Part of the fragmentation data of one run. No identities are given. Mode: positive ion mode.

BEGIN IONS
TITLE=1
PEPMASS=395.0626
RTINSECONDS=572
115.096 7
131.092 11
145.058 2
195.066 3
198.140 9
228.886 7
255.083 7
275.278 11
291.203 6
326.976 7
337.099 100
338.087 7
338.117 20
359.106 2
377.273 13
391.364 7
393.285 9
END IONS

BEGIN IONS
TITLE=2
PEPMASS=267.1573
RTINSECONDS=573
191.104 100
END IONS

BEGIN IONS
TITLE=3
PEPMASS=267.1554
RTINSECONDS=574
129.995 20
193.025 19
251.166 9
265.217 7
267.154 100
END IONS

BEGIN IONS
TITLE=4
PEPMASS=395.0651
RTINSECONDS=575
145.102 6
261.120 11
267.093 11
337.054 11
337.108 100
338.116 27
339.042 6
339.088 14
351.143 15
372.209 8
393.137 13
393.256 13
END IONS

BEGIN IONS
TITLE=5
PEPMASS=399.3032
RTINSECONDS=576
82.941 75
131.973 44
233.083 100
337.088 51
337.119 96
338.093 47
339.101 37
374.159 68
397.293 51
397.352 66
END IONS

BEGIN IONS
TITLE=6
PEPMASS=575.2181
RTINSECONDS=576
233.064 14
261.109 35
294.174 4
337.060 14
337.100 100
338.086 15
338.110 21
344.267 10
365.139 100
366.130 10
387.039 16
407.360 6
559.371 11
573.278 12
END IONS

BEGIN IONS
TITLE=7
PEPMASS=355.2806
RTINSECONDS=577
86.095 6
161.017 11
174.990 6
338.337 3
353.037 4
355.285 100
END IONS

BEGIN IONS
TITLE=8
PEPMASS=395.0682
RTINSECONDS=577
165.177 25
195.130 10
261.106 12
336.997 11
337.022 25
337.099 100
337.298 5
338.091 55
373.183 19
378.330 8
END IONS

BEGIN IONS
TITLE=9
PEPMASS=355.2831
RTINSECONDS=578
187.092 6
189.018 8
190.898 5
222.053 8
286.003 5
310.962 8
317.131 7
353.152 3
353.226 10
355.284 100
END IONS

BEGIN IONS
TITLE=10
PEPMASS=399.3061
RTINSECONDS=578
97.102 17
230.239 13
233.076 16
261.110 11
299.842 5
305.814 10
335.140 14
375.194 9
399.303 100
END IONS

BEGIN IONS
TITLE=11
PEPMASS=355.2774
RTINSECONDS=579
226.952 5
277.202 8
349.179 5
353.273 10
355.281 100
END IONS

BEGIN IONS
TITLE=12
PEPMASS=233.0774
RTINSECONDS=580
190.899 4
233.078 100
END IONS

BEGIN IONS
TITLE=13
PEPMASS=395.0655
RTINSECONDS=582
124.080 14
147.120 12
189.081 12
195.124 13
205.069 14
225.099 7
327.086 14
337.097 100
338.094 13
341.406 3
377.328 13
378.761 4
379.359 10
END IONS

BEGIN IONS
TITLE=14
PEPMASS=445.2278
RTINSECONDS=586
233.090 57
259.024 37
259.049 49
277.040 41
315.036 26
315.099 59
316.105 40
333.101 38
389.166 52
400.776 30
401.103 39
429.077 38
443.187 46
443.221 42
443.280 41
443.336 100
END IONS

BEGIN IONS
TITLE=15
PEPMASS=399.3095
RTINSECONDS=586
149.066 100
305.894 80
338.115 42
338.329 46
395.407 44
END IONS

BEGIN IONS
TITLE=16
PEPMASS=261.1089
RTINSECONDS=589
243.152 7
261.109 100
END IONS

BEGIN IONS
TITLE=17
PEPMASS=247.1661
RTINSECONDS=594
124.084 100
125.095 43
148.089 11
205.877 10
206.134 66
230.146 29
END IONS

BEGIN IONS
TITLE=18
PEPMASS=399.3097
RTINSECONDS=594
129.989 11
164.910 18
231.084 19
243.941 5
284.832 14
337.111 18
338.106 11
341.267 10
370.671 12
397.286 15
399.314 100
END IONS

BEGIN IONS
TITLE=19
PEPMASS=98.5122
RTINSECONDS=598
77.992 61
87.002 100
90.948 36
92.926 29
92.948 43
96.013 55
END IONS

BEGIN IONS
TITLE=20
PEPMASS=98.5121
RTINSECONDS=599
79.001 58
87.002 100
88.007 40
90.929 31
92.946 24
95.034 43
96.012 39
97.010 64
END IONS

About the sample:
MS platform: maXis
Study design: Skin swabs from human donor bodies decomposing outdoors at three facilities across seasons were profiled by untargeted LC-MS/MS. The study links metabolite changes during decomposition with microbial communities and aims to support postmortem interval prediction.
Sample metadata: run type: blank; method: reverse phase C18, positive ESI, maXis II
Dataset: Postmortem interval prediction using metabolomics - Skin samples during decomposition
